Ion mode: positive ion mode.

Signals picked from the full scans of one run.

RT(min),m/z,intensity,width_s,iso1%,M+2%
17.44,503.418,1.5e1,7,-,-
17.45,609.603,5.1e1,8,-,-
17.45,536.503,5.1e1,10,-,-
17.45,553.535,5.0e1,6,-,-
17.45,628.562,4.5e1,3,-,-
17.45,547.492,4.1e1,7,-,-
17.45,487.365,3.0e1,10,-,-
17.45,508.482,2.4e1,5,-,-
17.45,226.952,2.1e1,4,-,-
17.45,650.648,6.5e1,5,-,-
17.45,684.203,3.8e1,7,-,-
17.45,587.512,3.7e1,7,-,-
17.45,563.519,3.6e1,4,-,-
17.45,539.535,3.3e1,4,-,-
17.45,528.398,1.9e1,4,-,-
17.45,366.311,1.9e1,6,-,-
17.45,619.422,1.7e1,6,-,-
17.45,542.445,1.7e1,5,-,-
17.46,592.567,6.8e1,9,-,-
17.46,579.559,5.1e1,3,-,-
17.46,591.557,5.1e1,6,-,-
17.46,551.531,3.9e1,3,-,-
17.46,570.584,3.3e1,4,-,-
17.46,561.502,3.2e1,10,-,-
17.46,559.502,2.9e1,3,-,-
17.46,699.207,2.4e1,4,-,-
17.46,391.282,2.2e1,9,-,-
17.47,580.563,6.7e1,8,-,-
17.47,630.590,5.4e1,9,-,-
17.47,702.674,4.5e1,13,-,-
17.47,567.557,4.2e1,5,-,-
17.47,524.515,4.2e1,4,-,-
17.47,575.514,4.1e1,7,-,-
17.47,496.476,3.7e1,8,-,-
17.47,523.490,3.0e1,9,-,-
17.47,645.599,2.9e1,4,-,-
17.47,670.612,2.9e1,4,-,-
17.47,721.513,2.2e1,5,-,-
17.48,618.591,6.9e1,7,-,-
17.48,550.525,6.8e1,11,-,-
17.48,624.626,6.1e1,11,-,-
17.48,619.585,4.7e1,11,-,-
17.48,522.496,3.9e1,5,-,-
17.48,508.472,2.8e1,3,-,-
17.48,415.291,2.3e1,3,-,-
17.48,261.126,2.0e1,6,-,-
17.48,746.751,1.7e1,7,-,-
17.48,544.473,1.5e1,3,-,-
17.49,554.568,4.8e1,4,-,-
17.49,631.578,4.3e1,8,-,-
17.49,549.504,3.6e1,4,-,-
17.49,668.627,3.5e1,3,-,-
17.49,673.630,3.2e1,5,-,-
17.49,217.105,3.0e1,10,-,-
17.49,103.956,2.6e1,2,-,-
17.49,641.583,2.4e1,4,-,-
17.50,591.544,5.0e1,5,-,-
17.50,548.512,4.6e1,14,-,-
17.50,686.440,4.1e1,5,-,-
17.50,401.291,3.8e1,4,-,-
17.50,532.474,3.1e1,13,-,-
17.50,794.537,7.1e1,5,-,-
17.50,806.562,6.8e1,4,-,-
17.50,568.577,5.9e1,11,-,-
17.50,621.593,4.8e1,9,-,-
17.50,600.534,3.7e1,8,-,-
17.50,273.173,2.6e1,4,-,-
17.50,528.541,2.2e1,5,-,-
17.50,767.496,2.0e1,5,-,-
17.50,639.658,2.0e1,5,-,-
17.51,636.631,6.9e1,3,-,-
17.51,688.664,4.8e1,16,-,-
17.51,589.541,3.9e1,5,-,-
17.51,537.509,3.3e1,3,-,-
17.51,558.501,2.3e1,6,-,-
17.51,748.445,2.2e1,4,-,-
17.52,648.637,7.1e1,5,-,-
17.52,630.579,6.0e1,13,-,-
17.52,538.534,5.3e1,6,-,-
17.52,605.568,5.0e1,5,-,-
17.52,563.529,3.0e1,4,-,-
17.52,529.434,2.1e1,4,-,-
17.52,504.437,1.7e1,5,-,-
17.53,638.646,5.2e1,5,-,-
17.53,660.635,5.1e1,10,-,-
17.53,672.649,4.8e1,4,-,-
17.53,540.535,4.5e1,4,-,-
17.53,539.522,3.5e1,4,-,-
17.53,623.624,3.3e1,6,-,-
17.53,551.526,3.3e1,2,-,-
17.53,112.090,2.3e1,8,-,-
17.53,498.502,1.8e1,5,-,-
17.54,601.529,5.1e1,9,-,-
17.54,526.530,3.9e1,5,-,-
17.54,510.488,3.5e1,4,-,-
17.54,733.547,2.9e1,7,-,-
17.54,380.333,1.8e1,10,-,-
17.54,611.519,1.8e1,9,-,-
17.55,648.627,6.7e1,5,-,-
17.55,552.538,6.6e1,9,-,-
